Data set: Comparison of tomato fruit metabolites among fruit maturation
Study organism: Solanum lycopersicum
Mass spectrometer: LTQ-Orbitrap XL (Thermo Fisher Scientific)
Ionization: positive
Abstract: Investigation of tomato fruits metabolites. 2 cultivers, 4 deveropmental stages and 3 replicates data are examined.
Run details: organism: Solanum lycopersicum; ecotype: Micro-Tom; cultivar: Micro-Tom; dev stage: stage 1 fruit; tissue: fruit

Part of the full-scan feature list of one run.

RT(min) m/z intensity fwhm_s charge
15.43 308.124 6.9e4 14 -
15.43 231.106 6.6e4 14 -
15.43 245.092 6.1e4 12 -
15.43 206.081 3.9e4 12 -
15.43 332.207 3.9e4 617 -
15.43 146.081 3.4e4 12 -
15.43 295.092 3.3e4 21 -
15.43 378.212 3.1e4 89 -
15.43 144.066 2.8e4 151 -
15.46 248.113 1.2e5 12 -
15.46 163.060 1.0e5 12 -
15.46 238.071 7.0e4 10 -
15.46 608.234 3.1e4 12 -
15.49 627.156 1.2e5 10 1
15.49 303.050 3.1e4 10 -
15.51 443.185 5.5e4 11 -
15.51 630.277 5.4e4 11 -
15.51 313.122 4.7e4 11 -
15.51 448.747 4.3e4 13 2
15.54 350.217 4.8e4 36 -
15.54 153.127 3.4e4 21 -
15.58 730.292 1.1e5 13 1
15.58 760.302 8.0e4 9 1
15.58 163.133 7.9e4 29 -
15.58 482.259 5.0e4 13 -
15.61 518.226 4.1e4 11 -
15.61 452.249 3.6e4 15 -
15.64 320.186 2.1e5 13 1
15.64 414.233 1.2e5 13 1
15.64 338.196 1.2e5 11 1
15.64 500.249 6.9e4 11 1
15.64 286.111 5.1e4 13 -
15.64 520.333 5.1e4 11 -
15.64 518.259 4.6e4 18 -
15.64 235.175 3.2e4 24 -
15.64 346.259 2.9e4 13 -
15.67 163.060 8.9e4 11 -
15.67 198.097 8.2e4 11 -
15.67 193.122 5.4e4 11 -
15.67 373.186 5.3e4 11 -
15.67 418.243 4.5e4 22 -
15.67 422.202 3.4e4 15 -
15.67 167.107 2.8e4 20 -
15.67 616.260 2.8e4 15 -
15.70 238.071 6.4e4 9 -
15.70 104.071 3.9e4 31 -
15.70 390.212 2.9e4 27 -
15.73 364.197 6.6e4 15 1
15.73 540.190 3.3e4 9 -
15.73 598.271 3.2e4 11 -
15.73 466.192 3.2e4 13 -
15.76 533.259 1.3e5 11 1
15.76 399.140 8.4e4 15 1
15.76 371.206 3.1e4 15 -
15.80 378.176 1.1e5 11 -
15.80 394.095 3.6e4 11 -
15.80 378.044 3.0e4 62 -
15.83 423.212 1.1e5 11 -
15.83 251.185 3.3e4 58 -
15.83 605.270 2.9e4 7 -
15.86 404.264 3.4e4 288 -
15.89 468.207 2.9e4 16 -
15.89 464.249 2.8e4 14 -
15.92 182.081 3.7e4 62 -
15.92 518.217 3.0e4 12 -
15.94 236.092 6.4e4 19 -
15.94 642.276 3.8e4 10 -
15.97 424.218 9.0e4 16 1
15.97 245.138 7.9e4 12 -
15.97 540.244 7.2e4 10 1
15.97 261.171 4.7e4 12 -
15.97 235.185 3.9e4 23 -
15.97 219.102 3.6e4 10 -
15.97 694.234 3.4e4 9 -
16.00 248.113 1.2e5 45 -
16.00 492.186 1.1e5 12 1
16.00 381.035 8.9e4 1212 -
16.00 180.087 8.6e4 19 -
16.00 523.217 3.2e4 12 -
16.00 327.427 2.9e4 49 -
16.03 204.087 6.8e4 19 -
16.03 312.123 5.8e4 12 -
16.06 434.202 8.6e4 14 1
16.06 596.291 7.9e4 21 1
16.06 183.102 5.3e4 657 -
16.06 348.274 4.3e4 13 -
16.06 351.715 3.2e4 14 -
16.06 327.423 2.8e4 14 -
16.09 380.191 1.2e5 11 1
16.09 201.112 5.1e4 15 -
16.09 251.164 4.3e4 13 -
16.12 413.217 1.0e5 13 1
16.12 430.243 6.5e4 13 -
16.12 233.154 3.1e4 13 -
16.12 198.969 2.8e4 13 -
16.12 470.223 2.7e4 20 -
16.15 364.233 4.7e4 365 -
16.15 346.222 4.3e4 298 -
16.18 235.176 3.8e4 26 -
16.22 231.106 7.4e4 45 -
